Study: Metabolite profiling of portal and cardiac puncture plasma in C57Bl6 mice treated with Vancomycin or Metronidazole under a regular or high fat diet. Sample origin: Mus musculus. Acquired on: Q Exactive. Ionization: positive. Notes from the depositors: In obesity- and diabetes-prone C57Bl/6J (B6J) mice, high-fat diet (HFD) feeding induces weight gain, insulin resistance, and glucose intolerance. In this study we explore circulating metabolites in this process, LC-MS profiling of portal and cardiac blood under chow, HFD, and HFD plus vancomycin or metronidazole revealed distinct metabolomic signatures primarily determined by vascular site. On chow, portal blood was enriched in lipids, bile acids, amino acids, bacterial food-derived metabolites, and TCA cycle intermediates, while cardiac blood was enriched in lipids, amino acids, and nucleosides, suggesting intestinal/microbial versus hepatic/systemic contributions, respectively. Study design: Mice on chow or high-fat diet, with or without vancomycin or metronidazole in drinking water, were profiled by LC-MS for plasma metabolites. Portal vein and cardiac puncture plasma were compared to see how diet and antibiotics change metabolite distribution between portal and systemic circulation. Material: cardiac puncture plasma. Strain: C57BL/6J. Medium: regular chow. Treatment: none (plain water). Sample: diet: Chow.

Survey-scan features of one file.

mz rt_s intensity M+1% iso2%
158.963 421 2.7e5 - -
132.101 421 1.0e6 - -
103.130 421 1.9e5 - -
87.055 422 2.0e5 - -
90.091 422 5.3e5 5 -
173.077 422 5.3e5 9 -
75.099 422 7.4e5 - -
143.153 422 4.5e5 - -
86.096 423 2.2e6 - -
214.140 423 1.1e6 10 -
160.107 423 6.4e5 6 -
116.081 423 5.0e5 6 -
130.086 424 2.5e6 - -
244.051 425 1.8e5 - -
312.038 425 3.2e5 - -
780.544 425 3.0e5 46 -
237.085 425 1.6e5 12 -
118.064 425 1.8e5 - -
87.099 425 5.4e5 3 -
329.140 426 3.3e5 - -
397.127 426 1.7e5 - -
482.216 426 1.7e5 24 -
118.097 427 3.8e5 - -
133.105 427 2.5e6 - -
148.042 428 1.1e6 - -
784.633 428 2.6e5 - -
211.068 429 1.6e5 - -
189.086 429 5.7e5 10 -
652.406 429 3.2e5 31 -
799.661 429 1.2e6 - -
166.052 429 8.8e5 - -
783.630 429 4.9e5 - -
737.430 429 2.2e5 - -
75.099 429 8.3e5 - -
86.096 430 1.1e6 - -
104.052 430 7.0e5 5 5
736.426 430 6.6e5 - -
133.031 430 2.1e6 6 4
377.230 430 1.1e6 35 -
166.052 430 1.0e6 6 4
151.061 430 8.2e5 7 5
194.021 430 6.9e5 7 5
114.091 430 6.9e5 - -
170.024 430 3.5e5 8 -
368.717 430 2.7e5 46 -
302.194 431 3.2e5 16 -
86.096 431 2.6e6 - -
188.034 431 1.9e5 - -
149.045 431 1.6e5 12 -
757.614 431 6.3e5 50 -
773.645 431 6.3e5 52 14
771.630 431 2.4e5 47 -
316.246 432 4.2e5 18 -
273.088 432 1.7e5 9 -
114.091 433 1.1e6 - -
759.630 433 8.8e5 48 14
214.140 433 4.2e5 - -
192.158 433 2.1e6 10 -
745.615 433 1.7e5 49 -
329.140 433 1.8e5 17 -
176.065 433 2.0e6 6 -
312.038 433 2.2e5 14 -
729.584 434 7.8e5 44 -
123.091 434 5.6e5 - -
90.976 434 5.0e5 - -
753.580 434 2.6e5 49 17
114.091 435 1.3e6 - -
731.600 435 1.5e6 42 -
123.091 436 1.0e6 9 -
78.171 436 2.0e5 - -
717.584 436 2.4e5 49 13
123.091 436 1.1e6 8 -
158.963 436 2.1e5 - -
314.230 437 4.1e5 20 -
173.200 437 2.5e5 - -
114.091 437 1.7e6 6 -
165.113 437 1.9e5 - -
240.179 437 1.8e5 - -
78.172 437 4.9e5 - -
236.163 437 2.6e5 13 -
78.284 438 3.1e5 - -
78.283 438 2.2e5 - -
78.173 438 7.1e5 - -
184.072 438 5.6e5 5 -
726.052 438 2.9e5 - -
130.108 438 2.8e5 - -
741.523 438 2.0e5 - -
245.221 438 1.9e5 19 -
443.295 438 1.7e5 26 -
117.110 438 3.8e5 - -
86.096 439 8.2e5 - -
78.173 439 7.2e5 - -
75.099 439 6.7e5 - -
357.233 439 2.2e5 44 -
390.730 439 2.0e5 33 -
696.432 439 1.7e5 - -
689.553 439 1.4e6 42 10
719.564 439 2.7e5 51 13
399.243 440 1.2e6 37 -
780.451 440 3.0e5 42 11
114.091 440 8.0e5 - -
146.092 440 5.4e5 5 -
98.096 440 2.8e5 - -
675.537 440 1.8e5 44 -
401.721 441 2.8e5 36 -
723.534 441 1.1e6 48 -
793.537 441 6.1e5 41 11
711.534 441 9.8e5 45 13
785.406 441 1.9e5 48 -
791.521 441 1.8e5 53 -
261.129 442 2.6e5 - -
779.520 442 2.2e5 - -
242.924 442 1.6e5 - -
232.114 442 4.3e5 - -
697.518 442 3.8e5 43 -
185.164 442 1.9e5 - -
122.080 442 1.7e5 - -
158.969 442 3.7e5 - -
296.941 443 4.5e5 - -
157.083 443 2.2e5 - -
237.073 443 1.9e5 - -
669.366 443 4.1e5 52 -
736.850 444 2.3e6 13 -
135.002 444 9.1e5 - -
737.352 444 7.2e5 - -
600.878 444 5.3e5 - -
349.163 444 3.1e5 - -
216.921 444 1.8e5 - -
668.864 444 1.8e6 12 -
703.358 444 6.1e5 - -
70.540 444 3.9e5 - -
78.094 444 3.6e5 - -
85.648 444 2.6e5 - -
70.539 444 2.3e5 - -
78.092 444 1.9e5 - -
277.096 444 1.6e5 - -
132.002 444 1.6e6 - -
160.967 444 6.6e5 - -
105.042 444 6.3e5 - -
185.114 444 3.9e5 - -
199.989 444 2.7e5 - -
101.003 444 2.6e5 - -
159.966 445 1.8e6 - -
202.179 445 6.3e5 9 -
635.372 445 2.7e5 - -
236.070 445 1.5e6 - -
568.889 445 6.1e5 - -
270.975 445 4.0e5 - -
304.057 445 2.1e5 - -
771.345 445 6.1e5 - -
92.980 445 5.9e5 - -
226.932 446 5.2e5 - -
362.904 446 2.3e5 - -
364.928 446 9.5e5 - -
90.973 446 8.6e5 - -
158.954 446 2.4e5 - -
146.092 447 6.4e5 - -
630.441 447 4.8e5 39 -
608.460 447 2.4e5 - -
305.155 447 1.8e5 - -
698.428 447 1.6e5 - -
158.958 447 4.4e5 - -
299.104 448 3.2e5 - -
104.106 448 1.5e6 - -
173.077 448 8.5e5 9 -
616.426 448 1.8e5 32 -
162.049 449 9.0e5 - -
75.099 449 5.9e5 - -
217.103 449 5.7e5 - -
780.544 449 1.7e5 54 -
164.067 449 1.6e5 - -
628.426 449 2.7e5 29 -
145.107 450 1.1e6 8 -
118.122 450 3.8e5 - -
130.085 450 5.5e5 - -
242.924 450 2.3e5 - -
80.130 451 5.4e5 - -
423.734 451 2.5e5 43 -
433.997 451 4.7e5 9 -
366.009 451 4.7e5 10 -
501.984 451 3.2e5 13 -
606.445 451 1.9e5 - -
569.971 451 1.6e5 - -
230.036 451 1.3e6 7 -
421.256 451 9.9e5 42 -
261.142 451 3.1e5 19 -
379.246 451 3.0e5 13 -
437.083 451 2.2e5 - -
130.085 452 1.4e6 - -
369.095 452 1.1e6 11 -
580.429 452 9.5e5 35 8
222.147 452 4.0e5 - -
603.414 452 2.1e5 - -
505.070 452 1.9e5 17 -
670.397 452 1.7e5 35 -
301.109 452 6.5e5 14 -
119.089 452 1.9e6 10 -
123.055 452 1.8e5 - -
141.065 453 1.3e6 7 -
377.146 453 6.4e5 13 -
602.411 453 5.4e5 - -
309.159 453 4.5e5 11 -
440.169 453 2.3e5 18 -
448.219 453 2.1e5 - -
786.593 453 1.9e5 - -
100.075 453 1.7e5 - -
760.576 453 1.6e5 46 -
125.129 453 5.2e5 - -
238.086 453 5.1e5 4 -
143.153 453 4.4e5 - -
174.123 453 2.8e5 - -
551.387 453 1.7e5 - -
130.085 453 1.6e6 7 -
127.139 453 1.2e6 12 -
306.073 453 1.0e6 10 -
758.562 453 3.6e5 45 -
572.366 453 3.6e5 39 -
142.085 453 3.4e5 - -
171.103 453 2.9e5 14 -
81.134 453 1.6e5 - -
566.414 454 1.8e5 - -
130.086 454 1.4e6 - -
148.096 454 1.4e6 - -
578.414 454 3.4e5 40 -
658.304 455 7.1e5 40 12
135.101 455 2.3e5 - -
146.117 455 1.7e5 - -
142.947 455 7.1e5 - -
118.122 455 1.2e6 8 -
380.187 455 2.6e6 19 3
402.169 455 8.0e5 20 -
470.157 455 3.1e5 23 -
167.153 455 2.8e5 14 -
132.101 456 1.5e6 - -
144.981 456 3.9e5 - -
260.184 456 2.3e6 15 -
142.947 456 1.7e6 - -
81.017 456 2.9e5 - -
195.002 456 1.9e5 - -
548.369 457 5.2e5 36 -
173.020 457 4.7e5 - -
614.335 457 2.6e5 34 -
239.147 457 1.8e5 - -
100.111 457 1.7e5 - -
164.929 457 1.4e6 - -
574.380 457 7.5e5 30 6
232.916 457 3.6e5 - -
142.947 457 2.4e6 - -
195.122 457 4.8e5 - -
151.096 457 3.1e5 - -
634.304 457 2.7e5 32 -
566.318 458 2.5e6 35 -
130.122 458 5.0e5 7 -
146.979 458 2.6e5 - -
139.122 458 2.5e5 - -
144.065 458 2.3e5 - -
262.905 458 2.4e5 - -
124.937 458 1.9e5 - -
162.075 458 1.7e6 5 -
245.074 458 4.7e5 - -
560.364 458 2.7e5 35 -
396.161 458 2.3e5 16 -
145.169 458 1.8e5 - -
116.106 458 1.7e5 - -
612.319 459 3.7e5 29 -
572.366 459 2.5e5 35 -
401.259 459 2.2e5 47 -
551.387 459 5.0e5 - -
128.106 459 3.5e5 5 -
590.354 459 2.8e5 38 -
180.903 459 8.8e5 - -
248.890 459 1.8e5 - -
650.278 459 1.6e5 35 -
158.921 459 1.1e6 - -
124.922 459 7.6e5 - -
242.924 459 6.1e5 3 8
443.269 459 4.3e5 48 -
206.091 459 1.9e5 - -
244.046 459 1.7e5 - -
538.384 460 2.5e6 28 6
550.384 460 1.8e6 - -
628.294 460 3.9e5 36 -
264.863 460 2.6e5 - -
196.877 460 1.2e6 - -
576.338 460 8.2e5 - -
510.353 460 2.7e5 31 -
198.875 460 1.7e5 - -
258.897 460 1.4e6 3 16
106.950 460 6.8e5 - -
280.837 460 4.8e5 - -
233.077 460 4.4e5 12 -
189.051 460 3.6e5 - -
176.893 460 3.0e5 - -
480.342 460 2.2e5 31 -
122.918 460 2.0e5 - -
174.895 461 2.3e6 - -
588.338 461 5.8e5 37 -
342.858 461 3.5e5 - -
364.798 461 2.6e5 - -
644.268 461 5.8e5 25 -
214.849 461 5.6e5 - -
426.819 461 3.5e5 - -
453.734 461 3.2e5 47 -
510.780 461 2.9e5 - -
275.875 461 2.5e5 - -
277.103 461 2.1e5 - -
276.869 461 1.5e6 - -
580.276 461 5.7e5 40 -
464.198 461 3.3e5 51 -
577.342 461 2.8e5 - -
444.791 461 4.6e5 - -
296.811 462 5.7e5 - -
126.920 462 4.1e5 - -
79.989 462 3.7e5 - -
252.044 462 8.4e5 - -
626.687 462 5.5e5 - -
710.647 462 4.6e5 - -
610.713 462 4.4e5 - -
628.685 462 3.5e5 - -
380.771 462 3.2e5 - -
546.724 462 2.5e5 - -
612.711 462 2.0e5 - -
542.728 462 2.2e6 8 49
374.806 462 1.7e6 5 36
442.793 462 1.3e6 8 -
358.832 462 1.2e6 8 31
294.841 462 7.3e5 - -
690.250 462 5.5e5 33 17
694.673 462 3.2e5 - -
712.645 462 2.7e5 - -
462.763 462 2.3e5 - -
778.633 462 2.1e5 - -
794.607 462 1.9e5 - -
464.733 462 1.8e5 - -
594.740 462 1.7e5 - -
526.754 462 9.6e5 10 53
774.211 462 1.9e5 - -
378.802 462 1.7e5 - -
105.110 463 1.4e6 - -
132.101 463 8.6e5 - -
210.881 463 3.3e5 - -
642.251 463 2.5e6 33 16
730.243 463 1.2e6 35 27
726.211 463 6.4e5 36 29
714.269 463 4.0e5 42 -
124.928 463 2.7e5 - -
586.323 463 2.6e5 38 -
798.229 463 1.9e5 - -
254.159 463 1.6e5 - -
120.065 463 2.2e6 - -
86.096 463 1.3e6 7 -
130.122 463 6.6e5 - -
548.369 463 4.6e5 31 -
520.305 463 2.0e5 - -
630.309 464 7.9e5 32 -
184.072 464 5.9e5 - -
279.936 464 4.2e5 - -
702.212 464 2.0e5 - -
618.252 464 8.1e5 29 16
363.897 464 3.2e5 - -
520.296 464 2.8e5 - -
506.358 464 2.7e5 - -
710.238 464 2.6e5 - -
131.090 464 2.3e5 - -
584.309 465 1.3e6 30 -
666.252 465 4.8e5 29 -
347.923 465 2.9e5 - -
247.127 465 2.2e5 - -
261.926 465 2.2e5 - -
207.205 465 2.0e5 - -
330.109 465 1.9e5 - -
104.103 465 1.8e5 - -
644.268 465 9.0e5 38 -
223.971 465 4.2e5 - -
650.278 465 2.5e5 38 -
556.276 465 3.6e5 27 -
104.070 465 3.5e5 - -
728.228 465 2.5e5 - -
207.997 466 2.1e5 - -
263.963 466 2.0e5 - -
180.002 466 1.2e6 6 10
102.054 466 9.9e5 - -
566.317 466 7.9e5 37 -
628.294 466 6.5e5 29 -
548.357 466 1.9e5 - -
612.319 466 1.8e5 - -
548.308 466 1.4e6 25 -
130.049 466 4.7e5 - -
130.586 466 2.0e5 - -
712.253 467 1.7e5 - -
130.086 467 6.8e5 - -
282.117 467 4.0e5 - -
532.335 467 3.6e5 - -
164.028 467 2.2e5 - -
242.924 467 1.9e5 - -
376.205 467 1.8e5 - -
316.209 467 2.9e5 - -
580.275 467 6.3e5 34 -
150.112 467 4.9e5 - -
164.127 467 1.8e5 - -
